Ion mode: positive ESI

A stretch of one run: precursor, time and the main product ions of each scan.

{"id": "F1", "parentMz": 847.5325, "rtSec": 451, "mz": [89.0607, 133.0876, 311.2945, 312.2966, 365.2593, 377.2176, 836.5583, 837.0417, 845.0536, 845.5562, 847.5330], "i": [0.032, 0.021, 0.229, 0.049, 0.013, 0.010, 0.019, 0.010, 0.172, 0.176, 1.000]}

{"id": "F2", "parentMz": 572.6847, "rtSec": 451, "mz": [89.0590, 133.0849, 175.1326, 276.1571, 311.2956, 312.3004, 365.2606, 569.3186, 569.3948, 569.8781, 570.4032, 570.6649, 571.0224, 572.6859], "i": [0.081, 0.116, 0.031, 0.030, 0.300, 0.068, 0.034, 0.034, 0.656, 0.531, 0.362, 0.058, 0.045, 1.000]}

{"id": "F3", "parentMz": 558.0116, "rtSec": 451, "mz": [81.0683, 89.0601, 133.0866, 166.0896, 177.1134, 210.1141, 254.1415, 276.1512, 311.2932, 312.2989, 554.8704, 555.3768, 556.3515, 558.0099], "i": [0.025, 0.071, 0.045, 0.071, 0.020, 0.054, 0.023, 0.025, 0.280, 0.047, 0.144, 0.054, 0.020, 1.000]}

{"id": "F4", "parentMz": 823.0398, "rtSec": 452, "mz": [89.0602, 133.0852, 177.1124, 184.0731, 221.1395, 311.2943, 312.2989, 421.2927, 815.0206, 819.5321, 820.5771, 821.0629, 823.0411], "i": [0.083, 0.069, 0.069, 0.054, 0.060, 1.000, 0.294, 0.042, 0.040, 0.043, 0.063, 0.089, 0.700]}

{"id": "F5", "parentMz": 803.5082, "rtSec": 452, "mz": [89.0607, 133.0855, 177.1122, 221.1375, 265.1646, 311.2946, 312.2962, 313.3007, 793.0135, 801.0297, 801.5291, 803.5061], "i": [0.021, 0.028, 0.014, 0.012, 0.012, 0.212, 0.050, 0.011, 0.012, 0.236, 0.191, 1.000]}

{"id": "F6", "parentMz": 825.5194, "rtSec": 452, "mz": [89.0564, 133.0853, 166.0901, 184.0747, 221.1355, 311.2939, 312.2980, 377.2157, 792.5142, 821.5875, 822.5633, 823.0408, 823.5407, 825.5182], "i": [0.013, 0.020, 0.016, 0.014, 0.018, 0.206, 0.041, 0.010, 0.014, 0.042, 0.027, 0.173, 0.137, 1.000]}

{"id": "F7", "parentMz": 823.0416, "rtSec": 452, "mz": [89.0606, 133.0845, 166.0893, 177.1118, 184.0733, 221.1357, 311.2950, 312.2969, 815.0327, 819.5096, 819.5937, 820.5692, 821.0608, 823.0388], "i": [0.076, 0.108, 0.069, 0.093, 0.051, 0.059, 1.000, 0.179, 0.070, 0.065, 0.109, 0.106, 0.111, 0.775]}

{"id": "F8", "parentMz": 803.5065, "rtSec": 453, "mz": [133.0851, 177.1128, 311.2952, 312.2990, 792.5129, 793.0162, 800.4891, 801.0279, 801.5280, 803.5056], "i": [0.016, 0.015, 0.136, 0.025, 0.021, 0.011, 0.011, 0.183, 0.208, 1.000]}

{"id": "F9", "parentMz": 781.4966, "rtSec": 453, "mz": [89.0595, 133.0853, 221.1407, 311.2954, 312.2984, 770.4924, 777.5240, 777.5693, 778.5578, 779.0152, 779.5146, 781.4931], "i": [0.022, 0.018, 0.021, 0.276, 0.069, 0.012, 0.014, 0.021, 0.013, 0.149, 0.159, 1.000]}

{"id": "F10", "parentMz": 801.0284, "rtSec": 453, "mz": [89.0589, 133.0857, 177.1104, 221.1375, 265.1654, 311.2938, 312.2987, 770.4900, 770.9946, 793.0069, 797.4892, 798.5486, 799.0554, 801.0271], "i": [0.081, 0.128, 0.144, 0.072, 0.048, 1.000, 0.285, 0.043, 0.055, 0.050, 0.051, 0.112, 0.164, 0.649]}

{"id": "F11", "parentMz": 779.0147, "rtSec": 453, "mz": [89.0606, 133.0844, 177.1125, 221.1382, 311.2945, 312.3004, 770.5057, 771.0055, 775.5436, 776.5398, 777.0381, 779.0132], "i": [0.080, 0.074, 0.082, 0.045, 1.000, 0.166, 0.045, 0.071, 0.061, 0.092, 0.062, 0.585]}

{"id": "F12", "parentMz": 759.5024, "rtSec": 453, "mz": [89.0590, 133.0845, 177.1120, 221.1387, 311.2940, 312.2993, 756.9992, 757.5031], "i": [0.093, 0.085, 0.097, 0.068, 1.000, 0.200, 0.191, 0.216]}

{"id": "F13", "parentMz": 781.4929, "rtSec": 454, "mz": [89.0597, 133.0874, 177.1131, 311.2947, 312.2977, 770.4993, 771.0070, 777.5345, 778.5165, 778.5598, 779.0163, 779.5150, 781.4929], "i": [0.020, 0.021, 0.026, 0.174, 0.046, 0.019, 0.011, 0.022, 0.014, 0.018, 0.210, 0.222, 1.000]}

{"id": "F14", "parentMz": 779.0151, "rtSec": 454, "mz": [89.0623, 133.0877, 221.1391, 243.1450, 311.2939, 312.2969, 770.5021, 771.0073, 775.5462, 776.5490, 777.0335, 779.0153], "i": [0.059, 0.094, 0.086, 0.041, 1.000, 0.211, 0.046, 0.049, 0.081, 0.116, 0.063, 0.650]}

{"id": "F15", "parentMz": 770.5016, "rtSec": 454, "mz": [133.0850, 144.0729, 177.1115, 232.1302, 311.2953, 312.2968, 365.2626, 365.7668, 766.9630, 767.4696, 767.9605, 768.4734, 768.5092, 768.9666], "i": [0.087, 0.052, 0.060, 0.057, 1.000, 0.287, 0.049, 0.058, 0.062, 0.301, 0.105, 0.059, 0.061, 0.055]}

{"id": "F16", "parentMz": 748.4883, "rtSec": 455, "mz": [89.0589, 133.0864, 177.1119, 254.1444, 276.1577, 311.2949, 312.2980, 744.9705, 745.4542, 745.5072, 745.5770, 745.9524, 746.4598, 746.5262], "i": [0.122, 0.118, 0.089, 0.056, 0.050, 1.000, 0.237, 0.073, 0.187, 0.127, 0.055, 0.138, 0.076, 0.070]}

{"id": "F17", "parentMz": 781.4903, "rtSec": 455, "mz": [89.0599, 144.0799, 177.1114, 285.2788, 311.2949, 312.3017, 485.3087, 770.4979, 777.5393, 778.5306, 778.5681, 779.0157, 779.5247, 781.4922], "i": [0.027, 0.025, 0.036, 0.035, 0.246, 0.078, 0.022, 0.027, 0.202, 0.101, 0.083, 0.232, 0.220, 1.000]}

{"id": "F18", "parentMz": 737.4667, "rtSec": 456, "mz": [89.0593, 133.0849, 177.1148, 221.1385, 311.2941, 312.2976, 726.4717, 726.9777, 733.5089, 734.5036, 734.5500, 734.9871, 735.4906, 737.4667], "i": [0.018, 0.026, 0.011, 0.008, 0.156, 0.040, 0.015, 0.017, 0.011, 0.020, 0.011, 0.192, 0.167, 1.000]}

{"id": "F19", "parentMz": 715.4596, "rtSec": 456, "mz": [89.0593, 133.0851, 177.1135, 221.1371, 311.2948, 312.2982, 704.4608, 704.9693, 712.9760, 713.4763, 715.4539], "i": [0.028, 0.034, 0.025, 0.019, 0.368, 0.080, 0.027, 0.020, 0.151, 0.136, 1.000]}

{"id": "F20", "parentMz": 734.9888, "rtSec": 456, "mz": [89.0591, 133.0895, 177.1105, 265.1648, 311.2955, 312.2957, 313.2973, 726.4794, 726.9793, 730.9925, 731.4418, 731.5218, 732.5096, 734.9887], "i": [0.099, 0.064, 0.123, 0.048, 1.000, 0.179, 0.066, 0.060, 0.100, 0.061, 0.051, 0.110, 0.161, 0.859]}

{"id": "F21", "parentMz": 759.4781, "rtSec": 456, "mz": [89.0613, 103.0717, 133.0834, 184.0672, 221.1450, 297.2784, 311.2957, 312.2974, 506.4038, 748.4882, 757.0012, 757.4203, 757.5012, 759.4809], "i": [0.052, 0.025, 0.018, 0.022, 0.028, 0.025, 0.212, 0.061, 0.017, 0.029, 0.166, 0.017, 0.192, 1.000]}

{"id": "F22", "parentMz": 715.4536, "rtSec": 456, "mz": [89.0589, 133.0849, 177.1112, 254.1457, 311.2944, 312.2977, 704.4646, 704.9564, 705.4607, 712.9746, 713.4784, 715.4531], "i": [0.013, 0.026, 0.018, 0.009, 0.152, 0.038, 0.024, 0.012, 0.010, 0.186, 0.142, 1.000]}

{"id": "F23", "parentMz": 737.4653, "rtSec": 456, "mz": [89.0602, 133.0855, 177.1149, 221.1354, 311.2957, 312.2964, 726.9756, 727.4805, 733.5090, 734.5094, 734.5419, 734.9882, 735.4926, 737.4659], "i": [0.030, 0.017, 0.015, 0.012, 0.210, 0.034, 0.022, 0.017, 0.040, 0.032, 0.040, 0.162, 0.165, 1.000]}

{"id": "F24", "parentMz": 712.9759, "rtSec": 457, "mz": [89.0599, 133.0848, 232.1246, 311.2946, 312.3001, 343.2405, 704.4666, 704.9644, 705.4600, 711.4718, 712.9755], "i": [0.120, 0.072, 0.049, 1.000, 0.197, 0.043, 0.073, 0.084, 0.054, 0.061, 0.632]}

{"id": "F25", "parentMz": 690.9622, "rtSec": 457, "mz": [89.0601, 133.0859, 177.1116, 311.2940, 312.2966, 365.2557, 377.2057, 682.4445, 682.9514, 687.4543, 687.4965, 688.4857, 688.9862, 690.9645], "i": [0.071, 0.144, 0.085, 1.000, 0.209, 0.043, 0.046, 0.090, 0.133, 0.045, 0.069, 0.104, 0.050, 0.454]}

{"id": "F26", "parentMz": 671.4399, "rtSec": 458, "mz": [87.0446, 89.0598, 133.0832, 177.1117, 199.1240, 221.1408, 243.1498, 311.2941, 312.2981, 660.4386, 660.9346, 668.4817, 668.9506, 669.4530], "i": [0.042, 0.108, 0.059, 0.102, 0.048, 0.077, 0.041, 1.000, 0.269, 0.076, 0.060, 0.041, 0.248, 0.302]}

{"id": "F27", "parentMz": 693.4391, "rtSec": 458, "mz": [89.0620, 133.0880, 166.0889, 311.2938, 312.2966, 355.3236, 682.4497, 682.9501, 689.4740, 689.4932, 690.5013, 690.9637, 691.4625, 693.4401], "i": [0.013, 0.019, 0.011, 0.173, 0.047, 0.010, 0.023, 0.015, 0.016, 0.018, 0.036, 0.100, 0.139, 1.000]}

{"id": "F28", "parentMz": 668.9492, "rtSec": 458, "mz": [87.0449, 89.0595, 133.0852, 177.1088, 184.0743, 311.2966, 312.2994, 313.2997, 660.4338, 660.9363, 665.4324, 666.4340, 667.4177, 668.9498], "i": [0.058, 0.072, 0.095, 0.065, 0.241, 1.000, 0.323, 0.049, 0.079, 0.097, 0.056, 0.107, 0.065, 0.458]}

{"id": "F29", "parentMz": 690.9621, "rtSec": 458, "mz": [133.0852, 144.0739, 184.0738, 221.1378, 311.2953, 312.2950, 387.2704, 682.9453, 683.4362, 687.4570, 687.5026, 688.4605, 688.5016, 690.9600], "i": [0.121, 0.077, 0.153, 0.150, 1.000, 0.192, 0.071, 0.116, 0.117, 0.098, 0.100, 0.131, 0.167, 0.831]}

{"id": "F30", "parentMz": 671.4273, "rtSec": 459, "mz": [89.0589, 133.0818, 177.1144, 221.1370, 311.2935, 312.2986, 638.4194, 660.4360, 660.9390, 661.4349, 668.4335, 668.9487, 669.4515, 671.4272], "i": [0.015, 0.009, 0.012, 0.008, 0.127, 0.022, 0.011, 0.044, 0.032, 0.014, 0.013, 0.154, 0.137, 1.000]}

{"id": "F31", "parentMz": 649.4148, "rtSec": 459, "mz": [89.0592, 133.0871, 175.1331, 233.1721, 311.2949, 312.2928, 377.2133, 638.4209, 638.9274, 645.4871, 646.4651, 646.9392, 647.4399, 649.4145], "i": [0.041, 0.022, 0.026, 0.016, 0.232, 0.038, 0.011, 0.022, 0.020, 0.009, 0.025, 0.101, 0.063, 1.000]}

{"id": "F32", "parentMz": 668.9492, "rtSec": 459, "mz": [89.0595, 117.0915, 177.1133, 184.0734, 254.1433, 276.1586, 311.2936, 312.3008, 660.4347, 661.4484, 665.4427, 666.4367, 667.4481, 668.9479], "i": [0.097, 0.067, 0.181, 0.252, 0.047, 0.056, 1.000, 0.227, 0.102, 0.106, 0.083, 0.122, 0.165, 0.525]}

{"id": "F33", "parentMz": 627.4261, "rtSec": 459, "mz": [87.0448, 89.0596, 133.0867, 161.1312, 177.1119, 221.1398, 311.2955, 312.2976, 313.2888, 439.3472, 624.0305, 624.9234, 625.0358, 625.4246], "i": [0.057, 0.154, 0.219, 0.057, 0.150, 0.064, 1.000, 0.261, 0.049, 0.047, 0.294, 0.066, 0.069, 0.177]}

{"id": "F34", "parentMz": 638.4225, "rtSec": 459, "mz": [89.0615, 133.0875, 134.0930, 144.0792, 177.1121, 309.2790, 311.2957, 312.2989, 483.3671, 634.8894, 635.4171, 635.8990, 636.4842, 638.4255], "i": [0.099, 0.096, 0.041, 0.058, 0.069, 0.043, 1.000, 0.109, 0.071, 0.143, 0.167, 0.084, 0.044, 0.086]}

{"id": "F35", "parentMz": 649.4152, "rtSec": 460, "mz": [89.0582, 117.0885, 133.0844, 137.1073, 175.1331, 311.2934, 312.2968, 638.4239, 638.9189, 639.4259, 646.4587, 646.9375, 647.4398, 649.4139], "i": [0.017, 0.019, 0.016, 0.009, 0.032, 0.127, 0.022, 0.021, 0.010, 0.014, 0.026, 0.136, 0.100, 1.000]}

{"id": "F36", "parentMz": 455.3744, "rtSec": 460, "mz": [83.0853, 89.0602, 110.1011, 125.0614, 125.0949, 144.0800, 145.1045, 165.1239, 187.0340, 239.2334, 241.2173, 437.3313, 453.3112, 455.3712], "i": [0.118, 0.130, 0.112, 0.084, 0.176, 0.101, 0.104, 0.084, 0.092, 0.127, 0.081, 0.109, 0.109, 1.000]}

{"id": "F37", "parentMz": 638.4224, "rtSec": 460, "mz": [89.0595, 144.0754, 177.1126, 188.1047, 227.1173, 232.1257, 311.2964, 312.2957, 634.8979, 635.4158, 635.9106, 636.3938, 636.8962, 638.4160], "i": [0.087, 0.089, 0.092, 0.061, 0.051, 0.114, 1.000, 0.252, 0.163, 0.215, 0.144, 0.168, 0.072, 0.074]}

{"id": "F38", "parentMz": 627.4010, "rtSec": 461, "mz": [133.0850, 177.1134, 254.1458, 311.2940, 312.2995, 439.3626, 440.3617, 616.4089, 616.9158, 624.0323, 624.9225, 625.0421, 625.4237, 627.4004], "i": [0.028, 0.015, 0.009, 0.149, 0.041, 0.015, 0.009, 0.020, 0.020, 0.059, 0.076, 0.011, 0.095, 1.000]}

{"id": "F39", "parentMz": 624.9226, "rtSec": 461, "mz": [540.0053, 622.0284, 623.0311], "i": [0.064, 1.000, 0.170]}

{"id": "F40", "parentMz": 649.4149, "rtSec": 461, "mz": [117.0926, 118.0918, 167.1093, 175.1296, 191.1214, 285.2804, 311.2936, 312.2957, 329.3076, 646.3947, 646.4726, 646.9368, 647.4474, 649.4168], "i": [0.052, 0.029, 0.034, 0.037, 0.033, 0.037, 0.218, 0.049, 0.029, 0.032, 0.113, 0.082, 0.136, 1.000]}

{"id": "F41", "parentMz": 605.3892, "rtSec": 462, "mz": [89.0586, 133.0857, 177.1143, 311.2949, 312.2970, 365.2622, 594.3893, 594.8980, 595.3954, 602.4320, 602.4717, 602.9072, 603.4094, 605.3879], "i": [0.026, 0.020, 0.010, 0.166, 0.041, 0.009, 0.026, 0.010, 0.011, 0.021, 0.012, 0.056, 0.073, 1.000]}

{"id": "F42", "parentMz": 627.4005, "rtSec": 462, "mz": [89.0583, 133.0847, 227.9224, 311.2959, 312.3004, 425.3435, 439.3536, 616.4153, 623.0270, 624.0354, 624.9250, 625.0322, 625.4257, 627.4031], "i": [0.032, 0.027, 0.020, 0.125, 0.032, 0.026, 0.028, 0.024, 0.028, 0.120, 0.040, 0.045, 0.146, 1.000]}

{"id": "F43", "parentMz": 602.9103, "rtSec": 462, "mz": [89.0596, 95.0872, 133.0845, 177.1131, 232.1341, 265.1645, 311.2941, 312.2952, 594.3937, 594.8912, 599.3947, 600.4322, 601.3773, 602.9130], "i": [0.056, 0.048, 0.075, 0.074, 0.068, 0.044, 1.000, 0.183, 0.154, 0.050, 0.100, 0.085, 0.107, 0.431]}

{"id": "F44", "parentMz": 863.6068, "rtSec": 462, "mz": [121.0640, 133.0804, 153.0884, 165.1264, 311.2945, 859.6083, 859.6620, 860.5550, 860.6635, 861.4722, 861.5727, 862.0060, 862.0620, 863.6060], "i": [0.010, 0.008, 0.009, 0.010, 0.017, 0.010, 0.014, 0.010, 0.040, 0.013, 0.030, 0.013, 0.014, 1.000]}

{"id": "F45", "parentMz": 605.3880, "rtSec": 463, "mz": [103.0743, 133.0833, 175.0931, 311.2945, 312.3004, 351.2245, 387.2708, 425.3451, 594.3909, 594.8970, 602.4228, 602.9062, 603.4138, 605.3895], "i": [0.011, 0.012, 0.011, 0.138, 0.037, 0.010, 0.016, 0.015, 0.041, 0.024, 0.020, 0.049, 0.082, 1.000]}

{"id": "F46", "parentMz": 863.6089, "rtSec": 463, "mz": [103.0819, 177.0887, 281.1357, 311.2967, 562.3730, 579.3751, 859.5930, 859.6681, 860.5702, 860.6500, 861.5839, 861.6600, 861.8318, 863.6072], "i": [0.016, 0.016, 0.011, 0.011, 0.011, 0.013, 0.021, 0.021, 0.022, 0.036, 0.058, 0.024, 0.013, 1.000]}

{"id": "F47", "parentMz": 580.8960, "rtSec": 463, "mz": [97.1009, 121.0698, 133.0866, 177.1111, 210.1152, 254.1412, 311.2950, 312.2957, 517.3836, 572.3748, 572.8748, 573.4001, 577.4152, 578.3837], "i": [0.073, 0.069, 0.139, 0.070, 0.070, 0.099, 1.000, 0.192, 0.066, 0.122, 0.090, 0.076, 0.113, 0.122]}

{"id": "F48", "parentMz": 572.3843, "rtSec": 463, "mz": [89.0609, 133.0857, 177.1183, 232.1316, 267.2680, 311.2950, 312.2983, 313.3024, 569.3112, 569.3569, 569.4334, 569.8668, 570.3616, 570.4065], "i": [0.194, 0.167, 0.082, 0.158, 0.082, 1.000, 0.326, 0.094, 0.088, 0.308, 0.080, 0.196, 0.088, 0.118]}

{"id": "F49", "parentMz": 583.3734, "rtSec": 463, "mz": [89.0606, 133.0857, 166.0897, 243.1440, 311.2936, 312.2959, 439.2622, 572.3848, 573.3855, 580.3757, 580.8949, 581.3958, 581.4479, 583.3755], "i": [0.031, 0.019, 0.010, 0.009, 0.154, 0.014, 0.009, 0.027, 0.010, 0.010, 0.045, 0.070, 0.014, 1.000]}

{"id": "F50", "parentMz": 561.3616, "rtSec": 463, "mz": [89.0591, 133.0872, 177.1109, 210.1148, 232.1288, 311.2941, 312.3018, 343.7487, 550.3672, 550.8716, 558.4099, 558.8915, 559.4081, 561.3618], "i": [0.049, 0.029, 0.011, 0.016, 0.016, 0.149, 0.048, 0.011, 0.011, 0.020, 0.014, 0.013, 0.020, 1.000]}

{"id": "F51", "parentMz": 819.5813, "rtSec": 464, "mz": [184.0752, 413.3254, 815.4944, 815.5464, 815.6261, 815.7059, 816.5179, 816.5481, 816.6273, 816.7124, 817.5630, 817.6329, 817.9954, 819.5807], "i": [0.079, 0.014, 0.025, 0.027, 0.017, 0.014, 0.015, 0.016, 0.027, 0.020, 0.024, 0.016, 0.034, 1.000]}

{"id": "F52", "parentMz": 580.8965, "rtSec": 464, "mz": [89.0601, 105.0710, 166.0896, 254.1365, 311.2965, 312.2952, 410.3536, 572.3866, 572.8857, 577.3887, 578.3562, 578.4218, 579.3819, 580.8930], "i": [0.171, 0.129, 0.143, 0.143, 1.000, 0.418, 0.135, 0.175, 0.168, 0.173, 0.168, 0.133, 0.159, 0.234]}

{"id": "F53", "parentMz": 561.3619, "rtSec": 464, "mz": [133.0866, 210.1155, 221.1421, 232.1282, 285.2056, 311.2928, 312.2951, 550.3702, 550.8758, 551.3734, 558.8858, 559.3352, 559.3848, 561.3612], "i": [0.011, 0.011, 0.009, 0.012, 0.009, 0.109, 0.044, 0.017, 0.010, 0.010, 0.016, 0.012, 0.046, 1.000]}

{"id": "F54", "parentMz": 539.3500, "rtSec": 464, "mz": [89.0608, 99.1189, 133.0858, 177.1112, 188.1023, 221.1379, 267.2671, 311.2921, 312.2937, 528.3816, 536.8718, 537.3024, 537.3724, 539.3482], "i": [0.039, 0.012, 0.035, 0.017, 0.012, 0.015, 0.016, 0.262, 0.059, 0.013, 0.018, 0.011, 0.045, 1.000]}

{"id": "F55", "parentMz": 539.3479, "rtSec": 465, "mz": [89.0618, 103.0729, 133.0848, 177.1093, 232.1347, 311.2948, 312.2961, 365.2626, 377.2103, 528.3678, 528.8701, 536.8702, 537.3724, 539.3485], "i": [0.010, 0.008, 0.014, 0.008, 0.010, 0.137, 0.021, 0.007, 0.007, 0.009, 0.008, 0.019, 0.026, 1.000]}

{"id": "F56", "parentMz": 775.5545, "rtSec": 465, "mz": [115.0732, 117.0914, 184.0726, 420.2451, 757.5161, 771.5243, 771.5988, 772.5190, 772.6044, 773.4357, 773.5161, 773.6290, 773.9866, 775.5508], "i": [0.015, 0.028, 0.020, 0.012, 0.021, 0.023, 0.028, 0.034, 0.044, 0.013, 0.058, 0.014, 0.065, 1.000]}

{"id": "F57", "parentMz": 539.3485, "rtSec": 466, "mz": [89.0601, 124.0791, 133.0863, 210.1154, 311.2937, 312.2976, 336.2289, 396.2350, 431.2398, 528.3519, 536.8774, 537.2995, 537.3758, 539.3489], "i": [0.028, 0.023, 0.033, 0.024, 0.112, 0.059, 0.017, 0.019, 0.019, 0.026, 0.018, 0.017, 0.041, 1.000]}

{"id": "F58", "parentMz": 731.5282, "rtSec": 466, "mz": [95.0826, 261.2227, 279.1939, 283.0484, 304.9753, 415.2021, 523.3870, 547.3734, 727.9842, 728.5004, 728.5719, 729.4548, 729.5153, 731.5281], "i": [0.014, 0.011, 0.013, 0.011, 0.010, 0.011, 0.012, 0.010, 0.011, 0.030, 0.014, 0.025, 0.033, 1.000]}

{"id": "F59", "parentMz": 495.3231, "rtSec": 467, "mz": [133.0845, 134.0385, 143.0776, 177.1106, 311.2963, 312.3107, 365.2454, 453.3348, 454.3258, 492.3165, 492.8098, 493.2850, 493.3533, 495.3220], "i": [0.036, 0.014, 0.017, 0.020, 0.141, 0.045, 0.014, 0.028, 0.024, 0.023, 0.015, 0.017, 0.069, 1.000]}

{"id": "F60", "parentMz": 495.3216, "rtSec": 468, "mz": [89.0594, 131.0623, 177.1114, 206.1435, 311.2933, 312.2990, 414.3384, 445.2839, 453.3321, 475.3364, 477.3260, 492.3283, 493.3516, 495.3232], "i": [0.008, 0.008, 0.021, 0.008, 0.073, 0.022, 0.008, 0.008, 0.022, 0.009, 0.009, 0.009, 0.043, 1.000]}

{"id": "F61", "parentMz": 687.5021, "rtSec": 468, "mz": [81.0305, 117.0878, 175.1317, 186.1239, 215.1442, 244.1676, 273.1924, 391.2098, 505.3414, 684.4315, 684.4675, 685.4776, 685.9653, 687.5030], "i": [0.027, 0.121, 0.058, 0.046, 0.036, 0.034, 0.020, 0.018, 0.018, 0.020, 0.020, 0.104, 0.018, 1.000]}

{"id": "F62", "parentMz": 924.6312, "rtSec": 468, "mz": [639.3634, 921.6391, 922.0111, 922.6326, 924.6315], "i": [0.031, 0.037, 0.053, 0.013, 1.000]}

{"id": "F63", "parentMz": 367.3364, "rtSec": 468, "mz": [81.0704, 83.0842, 92.0550, 97.1033, 131.0835, 145.1003, 159.1186, 165.1645, 200.1550, 207.2179, 248.2427, 267.1495, 365.2097, 367.3379], "i": [0.128, 0.115, 0.059, 0.054, 0.058, 0.121, 0.213, 0.099, 0.070, 0.061, 0.106, 0.059, 0.061, 1.000]}

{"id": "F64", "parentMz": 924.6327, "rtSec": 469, "mz": [311.2953, 639.3571, 920.6879, 921.6312, 922.0042, 922.6342, 924.6320], "i": [0.013, 0.017, 0.022, 0.024, 0.039, 0.014, 1.000]}

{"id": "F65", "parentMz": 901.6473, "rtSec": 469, "mz": [87.0464, 93.0737, 133.0867, 177.1116, 184.0771, 311.2949, 312.2995, 385.2111, 897.5713, 897.6487, 898.5972, 899.5172, 899.5930, 901.6469], "i": [0.054, 0.048, 0.147, 0.056, 0.048, 1.000, 0.295, 0.045, 0.055, 0.047, 0.052, 0.050, 0.082, 0.270]}

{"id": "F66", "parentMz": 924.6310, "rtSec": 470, "mz": [135.1159, 151.1133, 312.2970, 639.3570, 789.9910, 840.5475, 920.3051, 920.6418, 920.6797, 921.6465, 922.0146, 922.6570, 923.0067, 924.6301], "i": [0.011, 0.014, 0.017, 0.025, 0.024, 0.018, 0.012, 0.016, 0.013, 0.067, 0.100, 0.021, 0.016, 1.000]}

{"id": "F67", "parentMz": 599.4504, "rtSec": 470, "mz": [161.0603, 175.1259, 211.1475, 260.0443, 310.2903, 321.2203, 382.3400, 411.3582, 413.3592, 417.3165, 456.3541, 596.3815, 597.4156, 599.4496], "i": [0.020, 0.019, 0.015, 0.016, 0.015, 0.023, 0.015, 0.018, 0.020, 0.021, 0.015, 0.018, 0.060, 1.000]}

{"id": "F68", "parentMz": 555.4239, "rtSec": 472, "mz": [142.9324, 143.0869, 188.1035, 220.1414, 237.2216, 371.2140, 463.7803, 534.4103, 552.4075, 553.3515, 553.4061, 553.6882, 553.8813, 555.4230], "i": [0.023, 0.018, 0.019, 0.020, 0.023, 0.019, 0.027, 0.027, 0.020, 0.179, 0.051, 0.161, 0.023, 1.000]}

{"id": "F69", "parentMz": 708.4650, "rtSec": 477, "mz": [89.0614, 115.0742, 117.0900, 175.1306, 177.1111, 184.0726, 204.1549, 233.1739, 291.2229, 704.5032, 705.5051, 705.9861, 706.4924, 708.4632], "i": [0.037, 0.049, 0.240, 0.124, 0.039, 0.047, 0.044, 0.102, 0.046, 0.330, 0.320, 0.177, 0.188, 1.000]}

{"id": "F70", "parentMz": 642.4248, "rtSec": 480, "mz": [87.0439, 89.0570, 175.1447, 177.1152, 317.1762, 505.7994, 631.4379, 631.9377, 639.4642, 639.9484, 640.4497, 640.4950, 640.5423, 642.4244], "i": [0.028, 0.027, 0.026, 0.031, 0.051, 0.027, 0.059, 0.054, 0.046, 0.068, 0.089, 0.025, 0.037, 1.000]}

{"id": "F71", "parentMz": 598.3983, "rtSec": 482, "mz": [89.0595, 133.0847, 177.1136, 210.1231, 263.1741, 309.2228, 461.2620, 579.4453, 587.4019, 587.9111, 595.9196, 596.4189, 596.7056, 598.3970], "i": [0.029, 0.014, 0.035, 0.018, 0.016, 0.013, 0.014, 0.014, 0.025, 0.030, 0.067, 0.025, 0.022, 1.000]}

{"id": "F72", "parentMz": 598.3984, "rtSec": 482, "mz": [89.0617, 133.0865, 144.0788, 253.2001, 380.2824, 579.4302, 587.4048, 587.9133, 588.3981, 595.4135, 595.9129, 596.4275, 596.7106, 598.3978], "i": [0.019, 0.012, 0.014, 0.012, 0.012, 0.020, 0.037, 0.025, 0.015, 0.020, 0.028, 0.035, 0.019, 1.000]}

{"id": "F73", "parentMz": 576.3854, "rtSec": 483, "mz": [89.0621, 133.0840, 155.0947, 166.0898, 177.1133, 276.1552, 439.7667, 565.3889, 565.8965, 573.4220, 573.4537, 573.9048, 574.4079, 576.3844], "i": [0.030, 0.019, 0.014, 0.018, 0.043, 0.011, 0.011, 0.027, 0.034, 0.028, 0.018, 0.018, 0.036, 1.000]}

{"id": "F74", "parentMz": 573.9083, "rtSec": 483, "mz": [89.0538, 133.0864, 177.1126, 188.1030, 254.1470, 289.1698, 439.2549, 565.3896, 565.8994, 566.3932, 571.4150, 572.0273, 572.3481, 573.9062], "i": [0.100, 0.098, 0.044, 0.086, 0.086, 0.050, 0.103, 0.108, 0.086, 0.076, 1.000, 0.107, 0.066, 0.207]}

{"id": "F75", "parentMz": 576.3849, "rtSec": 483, "mz": [89.0630, 210.1164, 276.1568, 336.7721, 357.2727, 439.2518, 477.3348, 565.3892, 566.4106, 567.1223, 573.4411, 573.9107, 574.4089, 576.3856], "i": [0.017, 0.021, 0.025, 0.013, 0.015, 0.029, 0.012, 0.025, 0.012, 0.012, 0.012, 0.019, 0.042, 1.000]}

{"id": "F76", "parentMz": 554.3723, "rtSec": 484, "mz": [117.0906, 125.1337, 133.0843, 232.1307, 336.2536, 380.2868, 417.2485, 417.7357, 543.3801, 551.3839, 551.8963, 552.4000, 552.5135, 554.3712], "i": [0.025, 0.020, 0.036, 0.020, 0.019, 0.021, 0.038, 0.023, 0.034, 0.065, 0.050, 0.041, 0.019, 1.000]}

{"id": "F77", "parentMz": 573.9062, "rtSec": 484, "mz": [169.1883, 232.1339, 333.1898, 358.7705, 395.7007, 439.7639, 478.7962, 553.1444, 565.8967, 566.3901, 571.3159, 571.4193, 572.0436, 573.9058], "i": [0.048, 0.112, 0.106, 0.068, 0.062, 0.059, 0.058, 0.056, 0.086, 0.061, 0.051, 1.000, 0.121, 0.249]}

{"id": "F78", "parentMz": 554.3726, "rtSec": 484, "mz": [85.0986, 89.0575, 133.0874, 177.1130, 188.1068, 221.1339, 448.8611, 543.3806, 543.8759, 551.3873, 551.8898, 552.3885, 552.6796, 554.3713], "i": [0.018, 0.021, 0.051, 0.020, 0.023, 0.014, 0.014, 0.041, 0.019, 0.058, 0.027, 0.080, 0.018, 1.000]}

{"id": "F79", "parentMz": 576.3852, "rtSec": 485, "mz": [86.1082, 144.0753, 177.1230, 203.1068, 317.1758, 321.1675, 339.2899, 371.2707, 439.2529, 573.3642, 573.4308, 574.3915, 574.4163, 576.3844], "i": [0.040, 0.055, 0.049, 0.041, 0.057, 0.048, 0.045, 0.046, 0.055, 0.039, 0.045, 0.077, 0.086, 1.000]}

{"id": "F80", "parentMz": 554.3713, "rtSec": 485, "mz": [81.0689, 89.0579, 111.1148, 133.0878, 143.0868, 177.1121, 417.2438, 543.3862, 549.9010, 551.3880, 551.9145, 552.3906, 552.5542, 554.3735], "i": [0.022, 0.029, 0.032, 0.054, 0.027, 0.036, 0.041, 0.045, 0.024, 0.152, 0.027, 0.092, 0.025, 1.000]}

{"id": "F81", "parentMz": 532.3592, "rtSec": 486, "mz": [89.0580, 133.0819, 177.0934, 188.0998, 210.1151, 217.0114, 245.1235, 481.2569, 521.3730, 525.2986, 529.4218, 529.8817, 530.3602, 532.3603], "i": [0.017, 0.026, 0.020, 0.018, 0.021, 0.017, 0.017, 0.018, 0.039, 0.025, 0.024, 0.018, 0.044, 1.000]}

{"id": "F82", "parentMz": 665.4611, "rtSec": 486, "mz": [86.0920, 101.0591, 172.1245, 184.0724, 189.1208, 230.1228, 273.2065, 341.1709, 351.1845, 424.4106, 477.3485, 662.4186, 663.4758, 665.4632], "i": [0.101, 0.256, 0.104, 0.247, 0.110, 0.110, 0.101, 0.104, 0.110, 0.107, 0.140, 0.122, 0.812, 1.000]}

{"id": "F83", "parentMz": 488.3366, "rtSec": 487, "mz": [85.0300, 133.0854, 137.1090, 144.0769, 155.0978, 177.1153, 195.1501, 232.1338, 236.1272, 313.2796, 362.2194, 477.3388, 485.3715, 488.3338], "i": [0.032, 0.066, 0.049, 0.033, 0.053, 0.047, 0.045, 0.033, 0.031, 0.031, 0.049, 0.037, 0.037, 1.000]}

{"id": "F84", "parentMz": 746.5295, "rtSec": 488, "mz": [99.0786, 117.0916, 157.1072, 175.1315, 186.1230, 215.1500, 244.1680, 447.3140, 563.3730, 743.5042, 743.5507, 744.5126, 744.5553, 746.5327], "i": [0.302, 0.677, 0.438, 0.630, 1.000, 0.438, 0.359, 0.307, 0.339, 0.724, 0.630, 0.641, 0.547, 0.370]}

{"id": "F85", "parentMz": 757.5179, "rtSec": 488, "mz": [99.0840, 101.0872, 117.0886, 137.1063, 553.3097, 746.5132, 753.4977, 753.9785, 754.4365, 754.5005, 754.5737, 755.0508, 755.5366, 757.5195], "i": [0.034, 0.028, 0.044, 0.047, 0.036, 0.031, 0.041, 0.029, 0.041, 0.042, 0.038, 0.036, 0.106, 1.000]}

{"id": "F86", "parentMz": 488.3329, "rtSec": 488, "mz": [90.0612, 133.0911, 147.1224, 166.0953, 188.0954, 210.1154, 233.1145, 234.1157, 261.2120, 370.3434, 477.3417, 485.3217, 486.3757, 488.3325], "i": [0.010, 0.012, 0.014, 0.016, 0.012, 0.013, 0.054, 0.015, 0.014, 0.010, 0.019, 0.018, 0.014, 1.000]}

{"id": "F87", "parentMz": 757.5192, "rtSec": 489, "mz": [108.0840, 157.1073, 166.1277, 175.1345, 176.1357, 177.0868, 184.0746, 295.1867, 669.4536, 701.5020, 755.0315, 755.5063, 755.5486, 757.5175], "i": [0.022, 0.031, 0.059, 0.023, 0.022, 0.022, 0.039, 0.022, 0.028, 0.028, 0.051, 0.060, 0.068, 1.000]}

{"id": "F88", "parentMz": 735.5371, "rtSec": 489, "mz": [89.0604, 108.0847, 117.0888, 175.1327, 176.1361, 204.1530, 233.1767, 262.1933, 349.2630, 732.4248, 732.5007, 732.5664, 733.4923, 735.5389], "i": [0.158, 0.183, 1.000, 0.659, 0.177, 0.504, 0.518, 0.279, 0.155, 0.177, 0.341, 0.155, 0.676, 0.161]}

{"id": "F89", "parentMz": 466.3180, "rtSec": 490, "mz": [91.0561, 115.0540, 155.0894, 181.0326, 181.1177, 183.2086, 199.0991, 342.0849, 343.3163, 353.3321, 359.0552, 377.1138, 464.3640, 466.3197], "i": [0.107, 0.082, 0.082, 0.085, 0.104, 0.091, 0.101, 0.082, 0.072, 0.101, 0.076, 0.088, 0.123, 1.000]}

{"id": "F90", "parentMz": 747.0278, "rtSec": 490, "mz": [81.0293, 117.0917, 186.1238, 215.1429, 233.1735, 273.1916, 311.2928, 331.2066, 505.3307, 689.5174, 743.5187, 743.5701, 744.5155, 744.5521], "i": [0.390, 1.000, 0.319, 0.780, 0.481, 0.549, 0.281, 0.302, 0.356, 0.315, 0.668, 0.332, 0.349, 0.390]}

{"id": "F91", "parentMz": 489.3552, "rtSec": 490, "mz": [115.0551, 209.1187, 233.1122, 233.2322, 234.1185, 235.1322, 269.2171, 381.2145, 404.3029, 475.2143, 484.7725, 487.3072, 487.3739, 489.3543], "i": [0.046, 0.051, 0.380, 0.053, 0.086, 0.077, 0.070, 0.046, 0.054, 0.045, 0.056, 0.089, 0.108, 1.000]}
